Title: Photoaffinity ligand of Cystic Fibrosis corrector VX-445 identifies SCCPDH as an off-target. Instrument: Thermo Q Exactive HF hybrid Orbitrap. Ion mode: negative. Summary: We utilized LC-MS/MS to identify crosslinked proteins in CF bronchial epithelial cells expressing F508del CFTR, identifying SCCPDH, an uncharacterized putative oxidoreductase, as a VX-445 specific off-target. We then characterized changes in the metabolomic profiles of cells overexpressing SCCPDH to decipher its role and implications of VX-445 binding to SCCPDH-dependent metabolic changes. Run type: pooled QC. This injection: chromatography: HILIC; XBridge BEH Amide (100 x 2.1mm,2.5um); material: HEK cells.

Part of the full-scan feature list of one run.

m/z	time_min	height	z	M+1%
180.973	17.55	1.2e5	-	-
160.841	17.55	7.6e4	-	-
106.041	17.55	7.5e4	-	-
78.959	17.57	9.6e4	-	-
174.956	17.57	1.9e5	-	-
146.965	17.57	6.4e4	-	-
146.965	17.59	7.4e4	-	-
146.938	17.62	8.5e4	-	-
89.024	17.63	6.9e4	-	-
91.030	17.63	3.5e4	-	-
90.010	17.64	6.0e4	-	-
107.025	17.65	5.3e4	-	-
180.973	17.67	1.1e5	-	-
190.928	17.68	1.3e5	-	-
78.959	17.68	9.0e4	-	-
146.965	17.68	7.2e4	-	-
116.025	17.68	2.8e4	-	-
152.978	17.69	3.1e4	-	-
90.010	17.69	5.3e4	-	-
95.025	17.70	3.9e4	-	-
174.956	17.71	1.9e5	-	-
174.956	17.75	1.9e5	-	-
106.041	17.75	9.8e4	1	6
78.959	17.75	9.1e4	-	-
107.025	17.75	5.4e4	-	-
109.040	17.75	4.5e4	-	-
146.965	17.76	7.4e4	-	-
132.867	17.77	2.3e5	-	-
146.965	17.79	7.2e4	-	-
146.965	17.80	6.8e4	-	-
180.973	17.82	1.0e5	-	-
146.938	17.82	8.3e4	-	-
90.010	17.82	5.6e4	-	-
106.041	17.82	6.9e4	-	-
121.040	17.82	3.6e4	-	-
89.024	17.84	7.4e4	-	-
174.956	17.85	1.9e5	-	-
109.040	17.86	4.1e4	-	-
107.025	17.87	5.4e4	-	-
146.965	17.87	7.4e4	-	-
146.965	17.90	7.5e4	-	-
107.025	17.90	5.4e4	-	-
174.956	17.91	1.8e5	-	-
190.928	17.91	1.3e5	-	-
146.965	17.93	7.3e4	-	-
190.928	17.95	1.3e5	-	-
180.973	17.96	9.5e4	-	-
146.965	17.96	7.7e4	-	-
90.010	17.96	5.6e4	-	-
132.867	17.99	2.3e5	-	-
89.024	17.99	6.8e4	-	-
146.938	18.01	8.8e4	-	-
190.928	18.01	1.3e5	-	-
146.965	18.01	7.5e4	-	-
106.041	18.01	7.4e4	1	6
104.025	18.05	4.7e4	-	-
146.965	18.05	7.4e4	-	-
89.024	18.05	7.1e4	-	-
180.973	18.07	8.6e4	-	-
146.965	18.08	7.8e4	-	-
78.959	18.08	8.7e4	-	-
107.025	18.09	5.4e4	-	-
180.973	18.11	8.8e4	-	-
180.973	18.14	8.9e4	-	-
78.959	18.15	7.9e4	-	-
89.024	18.15	6.7e4	-	-
174.956	18.15	1.8e5	-	-
146.965	18.15	7.5e4	-	-
190.928	18.16	1.2e5	-	-
78.959	18.18	8.2e4	-	-
160.841	18.18	7.5e4	-	-
146.965	18.19	7.7e4	-	-
78.959	18.20	8.4e4	-	-
107.025	18.20	5.6e4	-	-
90.010	18.20	5.6e4	-	-
132.867	18.24	2.2e5	-	-
174.956	18.25	1.8e5	-	-
146.965	18.25	8.0e4	-	-
132.867	18.28	2.2e5	-	-
180.973	18.28	8.3e4	-	-
146.965	18.31	7.6e4	-	-
90.010	18.31	5.4e4	-	-
190.928	18.31	1.3e5	-	-
78.959	18.33	8.7e4	-	-
89.024	18.33	7.6e4	-	-
107.025	18.33	5.6e4	-	-
116.025	18.33	2.9e4	-	-
146.965	18.34	8.0e4	-	-
146.965	18.35	8.0e4	-	-
121.040	18.35	3.4e4	-	-
132.867	18.36	2.3e5	-	-
190.928	18.36	1.2e5	1	4
89.024	18.36	7.0e4	-	-
146.938	18.38	7.8e4	-	-
107.025	18.38	5.7e4	-	-
146.965	18.39	8.1e4	-	-
132.867	18.40	2.3e5	-	-
162.839	18.42	7.3e4	-	-
146.938	18.44	8.0e4	-	-
146.965	18.44	7.9e4	-	-
107.025	18.44	5.4e4	-	-
106.041	18.45	6.3e4	-	-
89.024	18.46	7.7e4	-	-
107.025	18.48	5.4e4	-	-
121.040	18.49	3.4e4	-	-
106.041	18.49	9.5e4	-	-
83.025	18.49	3.9e4	-	-
92.025	18.49	2.1e4	-	-
146.965	18.50	8.0e4	-	-
78.959	18.53	8.2e4	-	-
146.965	18.53	8.1e4	-	-
91.030	18.54	3.3e4	-	-
180.973	18.56	7.1e4	-	-
162.839	18.57	6.9e4	-	-
109.040	18.57	4.5e4	-	-
78.959	18.58	8.0e4	-	-
190.928	18.58	1.2e5	-	-
180.973	18.59	6.7e4	-	-
90.010	18.60	5.8e4	-	-
121.040	18.60	3.9e4	-	-
174.956	18.60	1.7e5	-	-
146.965	18.60	8.4e4	-	-
78.959	18.60	7.9e4	-	-
89.024	18.60	7.3e4	-	-
146.938	18.61	7.8e4	-	-
162.839	18.61	6.6e4	-	-
78.959	18.63	7.9e4	-	-
162.839	18.65	6.7e4	-	-
106.041	18.66	6.1e4	-	-
107.025	18.66	5.9e4	-	-
132.867	18.68	2.2e5	-	-
180.973	18.68	6.7e4	-	-
146.965	18.71	8.4e4	-	-
190.928	18.76	1.2e5	-	-
190.928	18.80	1.2e5	-	-
146.938	18.81	8.3e4	-	-
78.959	18.81	8.4e4	-	-
106.041	18.82	9.4e4	-	-
160.842	18.83	6.4e4	-	-
89.024	18.85	7.6e4	1	3
162.839	18.85	6.2e4	-	-
78.959	18.86	7.6e4	-	-
146.965	18.87	8.7e4	-	-
174.956	18.87	1.7e5	-	-
190.928	18.87	1.2e5	1	4
90.010	18.88	5.5e4	1	5
107.025	18.88	5.8e4	1	8
78.959	18.89	7.9e4	-	-
146.938	18.90	7.3e4	-	-
132.867	18.92	2.2e5	-	-
146.938	18.93	7.4e4	-	-
146.965	18.94	8.1e4	-	-
104.025	18.94	4.6e4	-	-
146.938	18.95	7.5e4	-	-
107.025	18.95	5.3e4	-	-
190.928	18.97	1.2e5	-	-
89.024	18.97	6.7e4	-	-
107.025	18.97	5.3e4	-	-
146.938	18.97	7.7e4	-	-
146.965	19.00	8.4e4	-	-
89.024	19.03	6.8e4	-	-
107.025	19.03	5.6e4	-	-
132.867	19.04	2.3e5	-	-
78.959	19.05	8.4e4	-	-
146.965	19.06	8.5e4	-	-
146.965	19.08	8.1e4	-	-
78.959	19.11	8.0e4	-	-
146.938	19.12	7.8e4	-	-
174.955	19.13	1.6e5	-	-
106.041	19.16	5.4e4	-	-
146.965	19.16	8.2e4	-	-
162.839	19.17	6.9e4	-	-
132.867	19.18	2.3e5	-	-
96.970	19.18	2.3e5	-	-
146.965	19.19	8.1e4	-	-
146.965	19.21	8.1e4	-	-
78.959	19.23	7.7e4	-	-
180.973	19.23	5.3e4	-	-
96.970	19.24	2.2e5	-	-
146.965	19.25	8.5e4	-	-
162.839	19.26	7.0e4	-	-
96.970	19.27	2.3e5	-	-
90.010	19.30	5.3e4	-	-
174.956	19.31	1.6e5	-	-
96.970	19.32	2.2e5	-	-
84.009	19.32	2.5e4	-	-
174.956	19.34	1.5e5	-	-
190.928	19.34	1.2e5	-	-
78.959	19.35	8.0e4	-	-
174.956	19.36	1.5e5	-	-
174.956	19.41	1.5e5	-	-
132.867	19.42	2.1e5	-	-
91.030	19.42	3.4e4	-	-
146.965	19.43	8.8e4	-	-
96.970	19.45	2.3e5	-	-
132.867	19.46	2.2e5	-	-
90.010	19.46	5.7e4	-	-
78.959	19.46	8.1e4	-	-
107.025	19.48	5.8e4	-	-
89.024	19.48	7.0e4	-	-
